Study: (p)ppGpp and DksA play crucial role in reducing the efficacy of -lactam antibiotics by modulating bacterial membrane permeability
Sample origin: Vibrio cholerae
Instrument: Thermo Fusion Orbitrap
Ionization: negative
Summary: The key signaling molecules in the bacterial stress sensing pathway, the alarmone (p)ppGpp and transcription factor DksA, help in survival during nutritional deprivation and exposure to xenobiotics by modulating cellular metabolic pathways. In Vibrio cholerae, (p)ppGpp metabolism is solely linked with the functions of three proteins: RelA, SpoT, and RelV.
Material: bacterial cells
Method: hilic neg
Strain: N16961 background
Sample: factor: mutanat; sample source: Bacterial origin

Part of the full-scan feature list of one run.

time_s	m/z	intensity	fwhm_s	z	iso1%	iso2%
140	676.3340	3.4e4	25	-	-	-
140	840.6693	3.4e4	32	-	-	-
140	461.9911	3.3e4	25	-	-	-
140	782.3404	3.3e4	21	-	-	-
140	873.3419	3.2e4	28	1	27	-
140	481.3231	3.2e4	23	-	-	-
140	552.6599	3.2e4	30	-	-	-
140	246.9824	3.1e4	28	-	-	-
140	327.4859	3.0e4	21	-	-	-
140	250.9765	2.9e4	28	-	-	-
140	731.9999	2.9e4	21	-	-	-
140	91.9665	2.9e4	25	-	-	-
140	481.9887	2.9e4	25	-	-	-
140	408.9879	2.8e4	25	-	-	-
140	947.0089	2.7e4	27	-	-	-
140	678.9967	2.6e4	27	-	-	-
140	496.9938	2.6e4	27	-	-	-
140	982.6775	2.5e4	34	-	-	-
140	587.9952	2.5e4	14	-	-	-
140	786.9998	2.4e4	14	-	-	-
140	731.3344	2.4e4	28	-	-	-
140	490.4899	2.4e4	27	-	-	-
140	426.9884	2.4e4	23	-	-	-
140	841.3350	2.4e4	27	-	-	-
140	926.3449	2.2e4	21	-	-	-
140	358.9802	2.1e4	25	-	-	-
140	838.3395	2.1e4	20	-	-	-
140	803.3372	2.1e4	25	-	-	-
140	692.0046	2.1e4	20	-	-	-
140	871.3449	2.1e4	28	-	-	-
140	876.0053	2.0e4	23	-	-	-
140	819.6740	2.0e4	27	-	-	-
140	837.2580	2.0e4	25	2	120	-
140	146.9669	1.9e4	23	-	-	-
140	515.3270	1.9e4	23	-	-	-
140	800.0085	1.9e4	23	-	-	-
140	588.6611	1.8e4	14	-	-	-
140	482.6545	1.8e4	32	-	-	-
140	496.3279	1.8e4	21	-	-	-
140	781.6751	1.8e4	18	-	-	-
140	819.0075	1.8e4	28	-	-	-
140	878.2586	1.8e4	25	2	90	-
140	821.0048	1.7e4	20	-	-	-
140	305.9769	1.7e4	25	-	-	-
140	698.6618	1.7e4	9	-	-	-
140	928.3429	1.6e4	21	-	-	-
140	925.0146	1.6e4	21	-	-	-
140	428.3198	1.6e4	27	-	-	-
140	514.6615	1.5e4	21	-	-	-
140	428.9852	1.5e4	23	-	-	-
140	769.3331	1.4e4	27	-	-	-
140	728.0056	1.3e4	32	-	-	-
140	661.9949	1.3e4	30	-	-	-
140	519.9868	1.2e4	25	-	-	-
140	662.6602	1.1e4	23	-	-	-
140	749.6671	1.1e4	28	-	-	-
140	841.5019	1.1e4	14	-	-	-
140	413.9804	1.1e4	27	-	-	-
140	865.0074	1.1e4	14	-	-	-
140	691.3391	1.1e4	20	-	-	-
140	570.9931	1.0e4	18	-	-	-
140	804.6682	1.0e4	20	-	-	-
140	621.9998	1.0e4	23	-	-	-
140	889.0121	1.0e4	9	2	144	-
140	799.3422	1.0e4	11	-	-	-
140	274.4827	9.7e3	25	-	-	-
140	406.9907	9.6e3	18	-	-	-
140	791.9799	7.6e3	11	-	-	-
141	943.5138	4.2e4	30	2	148	-
141	218.9409	3.9e4	30	-	-	-
141	874.0076	3.6e4	21	-	-	-
141	982.0115	3.5e4	28	-	-	-
141	517.3241	3.4e4	21	-	-	-
141	802.0054	3.1e4	27	-	-	-
141	837.6741	2.6e4	23	-	-	-
141	892.0085	1.9e4	28	1	77	-
141	127.0166	1.8e4	9	-	-	-
141	918.0117	1.6e4	9	-	-	-
141	623.9967	1.6e4	25	-	-	-
141	410.6520	1.2e4	25	-	-	-
141	841.2422	1.2e4	9	2	119	-
141	840.3369	1.0e4	14	-	-	-
141	156.0665	7.5e3	37	-	-	-
143	144.0301	2.8e4	7	-	-	-
143	144.0665	2.7e4	21	-	-	-
143	138.0559	1.5e4	5	-	-	-
143	949.2449	1.3e4	39	-	-	-
145	71.0137	4.7e4	9	-	-	-
145	131.0348	4.6e4	20	-	-	-
145	88.0038	4.4e4	16	-	-	-
145	142.0508	4.4e4	14	-	-	-
145	102.0195	4.3e4	20	-	-	-
145	112.9854	4.2e4	53	-	-	-
145	173.0819	3.8e4	11	-	-	-
145	103.0399	3.2e4	11	-	-	-
145	158.0822	3.1e4	21	-	-	-
145	98.0246	3.0e4	69	-	-	-
145	151.0611	2.9e4	11	-	-	-
145	187.0976	2.6e4	25	-	-	-
145	159.0662	2.4e4	18	-	-	-
145	129.0192	2.3e4	16	-	-	-
145	166.8345	2.2e4	5	-	-	-
145	131.0712	1.7e4	18	-	-	-
145	145.0869	1.3e4	43	-	-	-
145	112.9991	1.3e4	23	-	-	-
145	171.0661	1.2e4	11	-	-	-
145	185.0819	1.1e4	35	-	-	-
145	96.0089	1.0e4	87	-	-	-
145	159.1025	9.4e3	28	-	-	-
145	157.0504	9.2e3	12	-	-	-
145	112.0402	8.7e3	9	-	-	-
145	171.0774	8.5e3	18	-	-	-
147	422.3278	4.8e4	5	-	-	-
147	157.0869	4.0e4	126	-	-	-
147	171.1026	3.3e4	294	-	-	-
147	132.9000	2.7e4	18	-	-	-
147	115.9205	2.6e4	11	-	-	-
147	208.9347	2.5e4	9	-	-	-
147	128.8920	2.5e4	16	-	-	-
147	166.9837	2.1e4	12	-	-	-
147	149.0607	2.1e4	50	-	-	-
147	292.0708	1.7e4	21	-	-	-
147	185.1183	1.5e4	50	-	-	-
147	267.0734	1.4e4	11	-	-	-
147	202.9605	1.4e4	16	-	-	-
147	210.9317	1.2e4	9	-	-	-
147	265.1326	1.2e4	7	-	-	-
147	178.8404	1.1e4	9	-	-	-
147	336.1699	1.1e4	11	-	-	-
147	361.0690	9.4e3	9	-	-	-
147	282.0846	8.1e3	9	-	-	-
147	188.0564	6.6e3	9	-	-	-
147	173.1182	6.0e3	25	-	-	-
149	166.8350	4.6e4	12	1	20	35
149	170.0238	3.6e4	11	-	-	-
149	186.8284	3.2e4	16	-	-	-
149	222.9681	2.9e4	14	-	-	-
149	130.8890	2.7e4	12	-	-	-
149	194.9059	2.7e4	11	-	-	-
149	171.0429	2.4e4	14	-	-	-
149	262.7590	2.3e4	32	-	-	-
149	195.0874	2.3e4	12	-	-	-
149	78.0347	2.0e4	7	-	-	-
149	161.8422	1.9e4	12	-	-	-
149	159.8450	1.8e4	11	-	-	-
149	160.8436	1.3e4	21	-	-	-
149	146.0457	1.2e4	11	-	-	-
149	172.0208	1.2e4	7	-	-	-
149	377.0856	9.3e3	12	-	-	-
149	225.1861	9.2e3	46	-	-	-
149	163.8393	9.0e3	12	-	-	-
149	150.0419	8.9e3	11	-	-	-
149	173.0400	8.6e3	9	-	-	-
149	114.8940	7.6e3	14	-	-	-
149	185.0567	6.7e3	11	-	-	-
150	242.7904	3.5e4	41	-	-	-
150	355.0455	2.9e4	7	-	-	-
150	168.8575	2.8e4	14	-	-	-
150	220.0018	2.6e4	7	-	-	-
150	137.8917	2.2e4	16	-	-	-
150	96.9220	2.1e4	16	-	-	-
150	134.8647	2.0e4	12	-	-	-
150	184.9083	1.8e4	7	-	-	-
150	158.8466	1.6e4	23	-	-	-
150	221.0667	1.4e4	23	-	-	-
150	412.6216	1.3e4	37	-	-	-
150	338.6889	1.3e4	23	-	-	-
150	136.8928	1.1e4	16	-	-	-
150	136.8630	9.6e3	20	-	-	-
150	326.1879	9.2e3	66	-	-	-
150	192.9586	8.2e3	34	-	-	-
150	150.8865	7.8e3	14	-	-	-
150	694.3753	7.0e3	37	-	-	-
150	169.8337	6.3e3	9	-	-	-
150	158.1266	5.6e3	16	-	-	-
152	336.6915	4.8e4	39	-	-	-
152	484.5568	3.7e4	43	-	-	-
152	132.8677	3.5e4	16	-	-	-
152	265.1481	3.4e4	18	-	-	-
152	556.4920	3.0e4	43	-	-	-
152	410.6242	2.9e4	41	-	-	-
152	339.2001	2.8e4	20	-	-	-
152	719.4874	2.6e4	20	1	32	-
152	420.2506	2.6e4	14	1	25	-
152	190.0179	2.4e4	14	-	-	-
152	231.0446	2.3e4	9	-	-	-
152	166.8605	2.3e4	16	-	-	-
152	161.0454	2.1e4	23	-	-	-
152	286.9254	2.0e4	18	-	-	-
152	478.5650	1.8e4	39	-	-	-
152	486.5541	1.8e4	41	-	-	-
152	155.9110	1.7e4	11	-	-	-
152	135.9709	1.7e4	122	-	-	-
152	244.9406	1.7e4	12	-	-	-
152	128.9990	1.6e4	14	-	-	-
152	306.8935	1.6e4	18	-	-	-
152	560.4866	1.5e4	41	-	-	-
152	286.8912	1.3e4	18	-	-	-
152	280.0363	1.2e4	9	-	-	-
152	134.8660	1.2e4	12	-	-	-
